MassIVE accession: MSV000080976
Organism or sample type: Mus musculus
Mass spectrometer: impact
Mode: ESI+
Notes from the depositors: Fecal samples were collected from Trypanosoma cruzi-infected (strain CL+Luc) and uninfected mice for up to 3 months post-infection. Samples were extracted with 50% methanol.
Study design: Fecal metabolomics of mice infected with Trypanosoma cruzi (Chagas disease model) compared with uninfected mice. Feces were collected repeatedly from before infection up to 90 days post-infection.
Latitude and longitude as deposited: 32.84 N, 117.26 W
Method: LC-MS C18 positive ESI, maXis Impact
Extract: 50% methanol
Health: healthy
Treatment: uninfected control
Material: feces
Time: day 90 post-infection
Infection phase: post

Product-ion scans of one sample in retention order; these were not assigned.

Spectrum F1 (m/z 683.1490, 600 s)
msms <- data.frame(MZ = c(87.048, 89.063, 99.085, 108.091, 115.080, 117.095, 133.090, 157.126, 175.136, 177.118, 233.179, 375.239, 389.252, 432.275, 433.278, 435.261, 447.293, 467.307, 505.334, 537.327, 563.377, 593.388, 621.420, 637.418, 667.420, 679.451, 679.693, 679.948, 680.459),
  rel = c(587, 290, 526, 364, 491, 999, 513, 406, 573, 326, 466, 323, 524, 330, 396, 308, 678, 325, 450, 318, 325, 282, 442, 285, 313, 469, 439, 393, 374))

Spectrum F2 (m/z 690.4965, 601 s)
msms <- data.frame(MZ = c(89.064, 115.080, 117.095, 133.090, 157.127, 175.137, 233.177, 313.202, 338.204, 363.202, 380.250, 389.251, 396.248, 409.270, 421.244, 425.266, 447.294, 454.287, 461.291, 467.307, 483.307, 505.336, 512.324, 541.348, 563.378, 621.418, 634.091, 634.424, 668.117, 668.448, 668.787, 679.462, 687.452, 687.780, 688.120, 688.457),
  rel = c(425, 640, 999, 833, 698, 934, 581, 462, 472, 699, 502, 748, 845, 452, 562, 835, 844, 735, 578, 504, 627, 703, 612, 430, 606, 521, 493, 521, 559, 703, 471, 532, 637, 539, 599, 660))

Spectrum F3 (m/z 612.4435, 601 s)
msms <- data.frame(MZ = c(115.080, 117.096, 175.138, 186.129, 233.176, 313.202, 331.211, 361.223, 366.235, 371.244, 380.250, 389.253, 395.253, 395.757, 402.261, 409.269, 409.774, 419.264, 424.277, 424.776, 431.284, 433.277, 438.290, 447.296, 448.300, 453.295, 453.798, 460.302, 477.305, 482.320, 505.336, 511.339, 609.400, 609.650, 609.899, 610.408),
  rel = c(312, 999, 391, 279, 274, 374, 402, 344, 365, 432, 485, 635, 656, 300, 295, 638, 312, 665, 746, 446, 313, 310, 652, 873, 279, 613, 344, 302, 457, 486, 596, 388, 888, 710, 530, 293))

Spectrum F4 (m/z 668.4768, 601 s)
msms <- data.frame(MZ = c(87.049, 89.066, 99.086, 108.090, 115.080, 117.095, 133.090, 157.125, 175.138, 177.117, 233.179, 313.201, 347.208, 361.220, 371.241, 377.215, 389.255, 419.265, 429.284, 447.292, 463.293, 477.304, 493.302, 505.337, 535.350, 563.381, 579.373, 621.422, 648.771, 665.447, 665.960),
  rel = c(594, 247, 544, 674, 433, 999, 444, 493, 741, 287, 475, 269, 254, 249, 352, 295, 553, 372, 298, 436, 274, 286, 273, 408, 347, 341, 242, 261, 297, 327, 282))

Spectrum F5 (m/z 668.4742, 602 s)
msms <- data.frame(MZ = c(87.048, 89.064, 99.085, 108.089, 115.080, 117.095, 133.089, 157.126, 175.137, 233.177, 361.222, 377.214, 389.253, 391.232, 405.244, 419.261, 424.274, 433.278, 435.257, 447.296, 449.276, 477.306, 505.335, 563.372, 607.401, 621.416, 665.444, 666.452),
  rel = c(593, 271, 406, 478, 383, 999, 274, 310, 712, 315, 224, 217, 408, 220, 212, 293, 256, 232, 282, 461, 228, 243, 429, 305, 221, 247, 299, 275))

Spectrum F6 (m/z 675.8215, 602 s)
msms <- data.frame(MZ = c(87.049, 99.086, 115.080, 117.095, 133.090, 157.127, 175.137, 233.178, 374.233, 377.217, 380.248, 389.254, 403.250, 409.270, 410.258, 431.276, 432.273, 433.278, 435.257, 439.282, 447.295, 461.294, 490.315, 490.815, 491.320, 505.335, 519.333, 563.374, 621.419, 672.778, 673.110, 673.451, 673.716, 673.777, 673.958, 674.207),
  rel = c(142, 148, 179, 402, 196, 154, 300, 174, 208, 193, 205, 322, 247, 207, 184, 158, 343, 164, 176, 165, 370, 299, 243, 145, 189, 210, 256, 175, 157, 193, 229, 388, 229, 174, 779, 999))

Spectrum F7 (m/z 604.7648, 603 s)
msms <- data.frame(MZ = c(87.048, 99.084, 108.090, 115.080, 117.096, 137.110, 157.127, 175.136, 233.181, 313.202, 331.212, 361.217, 389.255, 419.267, 431.284, 433.281, 447.294, 489.322, 491.320, 505.333, 506.334, 563.377),
  rel = c(358, 359, 496, 699, 964, 345, 610, 853, 297, 311, 347, 300, 890, 532, 386, 401, 874, 281, 336, 999, 316, 591))

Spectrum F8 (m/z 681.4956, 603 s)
msms <- data.frame(MZ = c(87.050, 99.085, 115.079, 117.095, 157.126, 175.136, 233.179, 380.249, 389.253, 409.270, 447.295, 461.295, 490.313, 505.336, 563.376, 607.404, 621.416, 667.428, 677.782, 678.117, 678.455, 678.788, 678.938, 679.117, 679.193, 679.457),
  rel = c(90, 105, 124, 226, 115, 201, 95, 90, 194, 91, 229, 97, 115, 172, 143, 86, 152, 92, 474, 999, 715, 325, 103, 92, 187, 302))

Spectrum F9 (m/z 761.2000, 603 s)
msms <- data.frame(MZ = c(87.049, 99.084, 115.080, 117.095, 157.127, 175.136, 233.178, 351.228, 380.249, 380.749, 389.252, 409.266, 409.769, 438.290, 438.793, 439.292, 447.292, 467.310, 467.813, 468.310, 496.331, 496.832, 505.335, 525.349, 525.857, 526.358, 554.377, 554.877, 555.380, 563.377, 583.392, 583.894, 621.417, 679.459, 682.797, 737.506),
  rel = c(367, 444, 323, 818, 568, 479, 462, 451, 663, 312, 683, 603, 650, 944, 429, 404, 643, 999, 741, 331, 979, 554, 570, 532, 606, 377, 445, 426, 306, 423, 380, 308, 403, 519, 354, 480))

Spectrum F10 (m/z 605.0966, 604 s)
msms <- data.frame(MZ = c(87.049, 117.095, 157.126, 175.137, 380.247, 389.252, 402.263, 433.278, 447.293, 491.320, 505.337, 549.362, 563.378, 603.430),
  rel = c(612, 671, 348, 605, 320, 694, 414, 512, 804, 351, 691, 390, 454, 999))

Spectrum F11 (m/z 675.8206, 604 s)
msms <- data.frame(MZ = c(117.096, 133.090, 151.089, 157.126, 175.137, 313.202, 319.174, 351.228, 374.231, 377.216, 380.248, 389.253, 403.251, 409.269, 432.273, 435.258, 438.288, 438.792, 447.295, 461.293, 461.795, 467.311, 490.311, 505.333, 519.333, 548.355, 563.376, 621.419, 653.775, 654.114, 673.106, 673.449, 673.712, 673.784, 673.955, 674.206),
  rel = c(353, 208, 179, 168, 310, 200, 167, 181, 186, 196, 242, 391, 290, 266, 394, 206, 216, 171, 429, 276, 169, 234, 253, 240, 259, 171, 219, 170, 227, 197, 164, 311, 167, 162, 718, 999))

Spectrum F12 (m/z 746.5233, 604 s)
msms <- data.frame(MZ = c(87.049, 89.064, 99.086, 108.091, 115.078, 117.095, 133.090, 137.112, 157.125, 175.136, 177.119, 186.126, 233.179, 389.249, 391.236, 432.274, 447.291, 454.286, 461.295, 563.378, 621.417, 679.457, 692.130, 692.461, 692.794, 697.469, 709.474, 731.493, 737.505, 743.011, 743.248, 743.500, 743.749, 744.003, 744.249, 744.501),
  rel = c(570, 362, 518, 353, 688, 999, 629, 571, 756, 703, 375, 311, 648, 418, 332, 348, 520, 379, 322, 602, 358, 340, 461, 414, 480, 368, 326, 388, 347, 591, 386, 830, 754, 535, 320, 349))

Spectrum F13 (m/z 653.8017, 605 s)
msms <- data.frame(MZ = c(87.049, 99.085, 108.091, 115.079, 117.095, 137.111, 157.126, 166.132, 175.136, 186.127, 195.151, 233.179, 331.210, 333.190, 347.205, 380.246, 389.252, 391.231, 405.245, 438.290, 446.288, 447.294, 449.275, 475.312, 505.337, 507.316, 563.374, 621.420, 634.098, 651.429, 651.934, 652.193),
  rel = c(597, 612, 773, 722, 999, 382, 834, 362, 883, 315, 281, 499, 293, 426, 387, 291, 561, 525, 377, 291, 299, 779, 483, 314, 754, 335, 612, 457, 291, 353, 322, 581))

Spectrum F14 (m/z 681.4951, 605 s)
msms <- data.frame(MZ = c(117.095, 157.127, 175.136, 233.180, 331.210, 371.241, 389.251, 409.267, 433.277, 447.294, 461.294, 490.313, 505.334, 563.374, 621.418, 667.420, 677.450, 677.783, 678.119, 678.452, 678.785, 678.942, 679.123, 679.456),
  rel = c(117, 80, 99, 67, 60, 63, 125, 93, 55, 135, 66, 58, 108, 121, 115, 81, 63, 698, 999, 681, 271, 64, 91, 163))

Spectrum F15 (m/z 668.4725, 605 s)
msms <- data.frame(MZ = c(87.048, 99.085, 115.080, 117.095, 157.125, 175.137, 233.177, 313.203, 380.247, 389.252, 410.261, 429.288, 439.280, 447.294, 467.309, 468.302, 497.321, 505.336, 563.381, 621.417),
  rel = c(384, 337, 394, 620, 338, 539, 335, 302, 301, 694, 299, 274, 294, 999, 345, 515, 318, 557, 593, 522))

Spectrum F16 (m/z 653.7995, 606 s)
msms <- data.frame(MZ = c(87.049, 99.085, 108.090, 115.079, 117.096, 133.091, 157.125, 175.137, 233.180, 313.203, 331.210, 333.194, 371.246, 388.244, 389.254, 391.231, 405.247, 417.267, 433.278, 446.289, 447.294, 449.275, 505.337, 563.379, 621.418, 651.427, 651.942, 652.194),
  rel = c(302, 584, 507, 446, 999, 335, 508, 705, 549, 412, 335, 291, 304, 296, 656, 465, 332, 317, 295, 360, 807, 413, 669, 542, 502, 303, 386, 619))

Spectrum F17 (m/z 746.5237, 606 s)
msms <- data.frame(MZ = c(87.048, 99.083, 108.091, 115.080, 117.095, 133.089, 137.111, 157.127, 166.132, 175.136, 177.118, 233.178, 389.248, 403.259, 419.263, 424.272, 447.291, 504.331, 505.335, 563.376, 621.421, 668.451, 679.457, 692.460, 709.470, 731.493, 731.824, 743.253, 743.502, 743.756, 744.002, 744.255, 744.492),
  rel = c(322, 629, 431, 527, 913, 555, 322, 534, 271, 999, 298, 451, 492, 263, 250, 268, 453, 261, 527, 418, 428, 292, 399, 248, 261, 270, 349, 312, 766, 651, 483, 250, 339))

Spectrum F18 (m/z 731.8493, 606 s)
msms <- data.frame(MZ = c(87.048, 99.084, 108.090, 115.079, 117.095, 133.090, 157.126, 175.138, 177.116, 233.175, 417.261, 419.269, 424.271, 447.295, 453.292, 490.309, 505.327, 563.375, 651.433, 677.452, 677.781, 679.466, 681.440, 682.791, 695.455, 709.476),
  rel = c(422, 578, 462, 594, 999, 751, 838, 715, 326, 386, 348, 361, 326, 402, 370, 328, 422, 433, 405, 686, 573, 355, 365, 604, 370, 521))

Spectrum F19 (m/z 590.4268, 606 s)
msms <- data.frame(MZ = c(87.050, 99.085, 108.089, 115.079, 117.095, 157.126, 175.136, 233.178, 313.202, 375.233, 389.255, 409.268, 429.281, 433.280, 438.293, 438.795, 445.278, 447.294, 448.297, 467.310, 491.318, 505.334, 506.334, 563.374, 564.382, 587.385, 587.552, 588.552),
  rel = c(364, 383, 551, 300, 597, 407, 350, 281, 241, 161, 570, 176, 199, 273, 204, 211, 162, 925, 183, 164, 377, 545, 208, 559, 182, 209, 999, 553))

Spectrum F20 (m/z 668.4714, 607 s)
msms <- data.frame(MZ = c(87.049, 117.096, 133.091, 157.125, 175.136, 233.178, 313.201, 331.211, 380.249, 381.243, 389.254, 391.232, 409.269, 410.260, 438.289, 439.280, 447.295, 449.275, 467.307, 468.302, 497.324, 505.334, 526.341, 563.376, 621.416, 623.403, 653.438),
  rel = c(341, 707, 445, 469, 600, 323, 334, 350, 372, 379, 692, 361, 388, 559, 402, 326, 999, 339, 339, 593, 506, 740, 392, 696, 564, 378, 331))

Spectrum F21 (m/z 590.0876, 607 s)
msms <- data.frame(MZ = c(87.050, 108.090, 117.095, 157.126, 175.137, 331.212, 389.251, 409.269, 433.278, 438.287, 447.293, 505.337, 563.374, 587.550, 588.556),
  rel = c(369, 556, 674, 308, 484, 472, 812, 312, 283, 325, 769, 564, 673, 999, 555))

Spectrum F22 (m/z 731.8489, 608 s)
msms <- data.frame(MZ = c(81.037, 87.049, 99.085, 108.091, 115.081, 117.095, 133.090, 157.127, 175.136, 177.115, 233.179, 375.234, 389.255, 447.283, 505.325, 563.358, 621.418, 677.450, 679.463, 728.502),
  rel = c(271, 316, 659, 288, 530, 999, 503, 454, 509, 304, 279, 292, 305, 344, 448, 276, 281, 318, 284, 301))

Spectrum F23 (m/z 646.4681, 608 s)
msms <- data.frame(MZ = c(117.095, 157.126, 175.137, 233.179, 313.202, 331.213, 347.207, 351.228, 359.228, 371.243, 380.247, 388.245, 388.746, 389.253, 405.250, 409.270, 409.769, 417.268, 417.768, 424.273, 438.287, 446.288, 446.787, 447.295, 453.294, 463.292, 467.310, 475.310, 475.812, 482.317, 496.330, 504.330, 505.336, 521.330, 533.347, 563.376),
  rel = c(834, 345, 619, 315, 318, 371, 302, 440, 358, 305, 471, 626, 294, 682, 574, 565, 350, 841, 422, 316, 492, 999, 343, 982, 302, 314, 329, 630, 321, 290, 290, 438, 613, 298, 334, 380))

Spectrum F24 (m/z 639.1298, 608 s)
msms <- data.frame(MZ = c(87.048, 99.084, 108.090, 115.079, 117.095, 133.089, 137.111, 157.125, 166.131, 175.136, 233.177, 313.201, 347.207, 371.243, 389.252, 405.244, 419.262, 438.291, 447.295, 453.294, 463.289, 477.303, 505.337, 521.335, 563.378, 621.418, 622.422, 635.418, 635.668, 635.916, 636.933, 637.186, 637.436),
  rel = c(429, 282, 723, 400, 999, 200, 269, 435, 243, 617, 406, 250, 323, 286, 599, 310, 310, 210, 838, 223, 251, 255, 508, 233, 420, 441, 216, 209, 294, 276, 307, 462, 422))

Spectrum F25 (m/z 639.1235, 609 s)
msms <- data.frame(MZ = c(87.049, 99.085, 108.090, 115.081, 117.095, 157.126, 166.130, 175.137, 186.128, 233.177, 331.212, 371.242, 389.254, 405.246, 419.264, 424.272, 429.280, 447.294, 453.292, 463.291, 477.303, 482.317, 505.334, 506.340, 535.347, 563.376, 593.388, 621.418, 635.420, 635.671, 635.918, 636.931, 637.186, 637.427),
  rel = c(650, 660, 770, 377, 999, 519, 340, 837, 268, 490, 284, 402, 887, 424, 426, 275, 325, 925, 314, 334, 283, 321, 625, 269, 275, 589, 324, 574, 235, 503, 279, 322, 442, 481))

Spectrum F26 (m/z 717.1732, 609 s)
msms <- data.frame(MZ = c(87.049, 99.085, 108.090, 117.095, 133.090, 157.128, 175.134, 233.178, 352.219, 361.223, 377.214, 417.269, 439.283, 453.292, 475.306, 504.331, 505.338, 511.329, 526.343, 563.373, 593.385, 651.429, 695.453, 697.444, 709.470, 715.470),
  rel = c(604, 501, 453, 999, 553, 660, 657, 600, 480, 380, 384, 334, 420, 414, 327, 492, 335, 365, 352, 356, 338, 340, 384, 372, 481, 386))

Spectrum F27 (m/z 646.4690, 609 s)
msms <- data.frame(MZ = c(115.079, 117.095, 133.089, 175.138, 191.131, 233.176, 313.201, 331.214, 347.207, 351.227, 359.225, 371.242, 380.246, 388.246, 389.253, 405.250, 409.271, 417.266, 417.770, 438.292, 446.288, 446.789, 447.296, 463.289, 467.312, 475.309, 475.808, 504.329, 504.833, 505.333, 533.352, 562.370, 563.376, 579.374, 621.417, 643.424),
  rel = c(331, 649, 396, 496, 292, 257, 411, 297, 409, 405, 483, 320, 590, 770, 877, 576, 492, 749, 438, 508, 810, 409, 999, 362, 521, 672, 323, 529, 265, 720, 338, 303, 341, 258, 342, 288))

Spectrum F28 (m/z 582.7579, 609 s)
msms <- data.frame(MZ = c(117.096, 157.110, 175.137, 186.127, 233.179, 255.161, 313.204, 322.206, 331.213, 351.228, 351.729, 371.242, 380.249, 380.751, 389.253, 390.255, 400.265, 409.269, 409.772, 429.290, 438.290, 438.794, 445.277, 447.294, 467.310, 467.811, 468.320, 496.336, 496.833, 503.319, 505.336, 506.339, 525.353, 525.851, 554.372, 563.379),
  rel = c(642, 255, 293, 308, 293, 168, 403, 147, 360, 471, 167, 245, 682, 276, 891, 193, 162, 742, 424, 211, 696, 400, 142, 999, 566, 251, 146, 370, 321, 171, 463, 192, 229, 160, 149, 347))

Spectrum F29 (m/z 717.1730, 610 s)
msms <- data.frame(MZ = c(87.049, 99.085, 108.091, 115.081, 117.095, 133.090, 157.125, 175.137, 233.179, 389.254, 403.250, 433.278, 447.295, 483.309, 505.337, 512.328, 519.328, 563.377),
  rel = c(348, 598, 508, 494, 999, 356, 582, 632, 729, 460, 350, 351, 512, 341, 499, 329, 333, 427))

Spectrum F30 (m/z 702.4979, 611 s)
msms <- data.frame(MZ = c(87.049, 99.085, 115.079, 117.096, 133.089, 137.111, 157.127, 175.136, 233.179, 361.223, 389.249, 395.252, 417.264, 433.284, 446.288, 447.299, 453.293, 463.288, 477.302, 482.318, 505.335, 563.382, 682.445, 683.132, 683.459, 695.458, 698.989, 699.473, 699.723, 699.981, 700.227, 700.464),
  rel = c(572, 416, 440, 999, 372, 328, 557, 776, 408, 344, 301, 296, 408, 382, 328, 408, 305, 376, 328, 306, 474, 363, 294, 401, 324, 294, 346, 895, 606, 503, 439, 363))

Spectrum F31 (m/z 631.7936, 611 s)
msms <- data.frame(MZ = c(115.080, 117.095, 175.137, 186.129, 233.178, 313.202, 331.212, 361.220, 366.235, 380.250, 380.750, 389.252, 395.256, 395.755, 409.268, 419.264, 424.275, 424.777, 438.292, 438.790, 447.295, 453.296, 453.798, 467.312, 467.813, 477.305, 482.317, 482.817, 496.333, 505.338, 511.340, 535.348, 540.362, 621.420, 628.755, 629.424),
  rel = c(251, 798, 458, 275, 279, 294, 400, 461, 540, 448, 332, 757, 548, 284, 499, 656, 999, 424, 468, 256, 782, 831, 371, 422, 250, 430, 604, 331, 370, 592, 379, 277, 315, 314, 270, 327))

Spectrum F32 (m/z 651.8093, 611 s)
msms <- data.frame(MZ = c(117.095, 133.090, 175.137, 347.207, 388.247, 389.254, 409.270, 417.269, 446.288, 447.292, 463.291, 475.310, 504.334, 505.337, 563.377, 621.419, 637.419, 648.098, 648.434, 648.768, 649.103, 649.434, 649.680, 649.771, 649.934),
  rel = c(97, 85, 110, 82, 88, 170, 95, 123, 105, 150, 77, 128, 123, 233, 167, 132, 83, 272, 906, 999, 522, 347, 114, 137, 100))

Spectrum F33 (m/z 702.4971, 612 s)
msms <- data.frame(MZ = c(87.049, 89.064, 99.084, 108.090, 115.079, 117.095, 133.090, 157.127, 175.137, 177.117, 233.178, 375.238, 389.251, 405.248, 417.263, 419.262, 446.289, 447.296, 453.294, 505.336, 535.342, 563.377, 679.460, 695.455, 698.989, 699.484, 699.728, 699.975, 700.466),
  rel = c(459, 363, 536, 301, 488, 999, 370, 543, 806, 305, 312, 305, 413, 285, 292, 301, 340, 566, 346, 441, 301, 412, 394, 354, 412, 667, 426, 574, 333))

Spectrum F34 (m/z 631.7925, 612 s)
msms <- data.frame(MZ = c(99.086, 117.095, 175.137, 255.159, 313.201, 351.229, 361.223, 366.234, 371.243, 380.248, 389.252, 395.254, 395.754, 409.271, 409.772, 419.264, 424.275, 424.775, 431.282, 433.281, 438.292, 438.795, 447.295, 448.296, 453.297, 453.797, 467.312, 477.302, 482.316, 482.820, 489.325, 496.336, 505.337, 511.340, 563.378, 621.424),
  rel = c(494, 913, 680, 337, 395, 402, 711, 572, 486, 787, 953, 999, 497, 838, 449, 804, 945, 445, 337, 444, 672, 382, 947, 395, 916, 529, 801, 480, 908, 532, 347, 457, 723, 582, 429, 465))

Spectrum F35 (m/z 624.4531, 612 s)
msms <- data.frame(MZ = c(87.050, 99.085, 108.090, 115.080, 117.095, 137.111, 157.126, 166.132, 175.137, 233.179, 331.212, 361.222, 389.253, 409.273, 419.266, 433.276, 447.295, 448.297, 475.995, 477.304, 477.990, 491.317, 505.335, 506.338, 540.010, 558.019, 563.379, 607.402, 621.421, 622.031, 622.430),
  rel = c(49, 41, 92, 57, 124, 38, 54, 28, 72, 62, 26, 42, 73, 26, 42, 38, 92, 28, 28, 28, 43, 40, 68, 28, 90, 52, 47, 26, 92, 999, 32))

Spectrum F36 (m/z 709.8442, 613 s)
msms <- data.frame(MZ = c(115.079, 117.095, 133.091, 157.126, 175.137, 177.116, 233.178, 363.202, 389.253, 396.244, 409.265, 421.242, 425.264, 432.270, 438.289, 438.793, 447.297, 454.282, 467.311, 467.810, 483.309, 505.333, 512.330, 541.350, 563.380, 570.368, 621.419, 653.430, 653.778, 679.458, 687.463, 687.801, 688.132, 707.137, 707.475, 707.799),
  rel = c(354, 744, 458, 491, 617, 363, 560, 507, 600, 516, 472, 468, 616, 368, 482, 430, 906, 738, 456, 348, 702, 514, 519, 611, 365, 476, 467, 587, 719, 345, 986, 999, 625, 419, 681, 443))

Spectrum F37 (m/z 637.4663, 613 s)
msms <- data.frame(MZ = c(108.091, 117.096, 175.138, 233.178, 313.202, 380.248, 389.253, 395.253, 419.262, 424.776, 438.288, 447.295, 453.296, 453.796, 477.308, 505.339, 540.359, 563.380, 593.386, 621.420, 634.096, 634.428, 634.766, 634.916, 635.168, 635.419, 635.666),
  rel = c(223, 498, 253, 297, 245, 234, 391, 307, 310, 227, 291, 638, 282, 268, 303, 481, 227, 560, 400, 518, 369, 394, 216, 870, 999, 713, 495))

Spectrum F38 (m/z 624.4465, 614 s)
msms <- data.frame(MZ = c(87.049, 99.084, 108.091, 115.080, 117.095, 137.110, 157.127, 166.132, 175.138, 233.178, 313.203, 331.213, 375.234, 389.253, 402.260, 419.259, 431.282, 433.280, 447.294, 477.991, 491.320, 505.337, 540.005, 549.361, 558.018, 563.380, 607.406, 621.421, 622.031, 622.421),
  rel = c(58, 42, 60, 54, 91, 37, 51, 28, 65, 31, 48, 29, 43, 63, 27, 28, 31, 38, 112, 43, 30, 62, 115, 30, 56, 57, 33, 99, 999, 37))

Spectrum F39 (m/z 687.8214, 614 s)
msms <- data.frame(MZ = c(87.048, 99.084, 108.090, 115.078, 117.096, 137.111, 157.126, 175.136, 233.179, 389.255, 419.265, 439.280, 447.295, 449.269, 468.296, 482.315, 493.300, 497.327, 505.337, 563.377, 565.356, 621.420, 668.447, 679.466, 684.464, 684.714, 684.964, 685.217, 685.467, 685.717, 685.966),
  rel = c(363, 540, 337, 524, 999, 276, 286, 624, 360, 296, 280, 240, 502, 261, 278, 326, 277, 244, 420, 269, 255, 329, 330, 243, 389, 476, 753, 726, 820, 360, 268))

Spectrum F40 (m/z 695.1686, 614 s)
msms <- data.frame(MZ = c(89.065, 115.080, 117.095, 133.090, 157.126, 175.136, 345.210, 374.228, 377.216, 380.248, 389.253, 403.251, 409.269, 410.260, 432.271, 433.279, 438.291, 439.285, 447.293, 461.293, 461.794, 467.311, 490.315, 491.319, 505.339, 519.337, 548.359, 563.378, 638.765, 639.099, 639.440, 673.124, 679.463, 692.794, 693.131, 693.458),
  rel = c(395, 450, 999, 447, 520, 719, 452, 491, 573, 482, 591, 802, 471, 406, 947, 433, 525, 384, 687, 665, 445, 384, 771, 404, 542, 479, 487, 387, 431, 644, 513, 450, 391, 506, 403, 561))
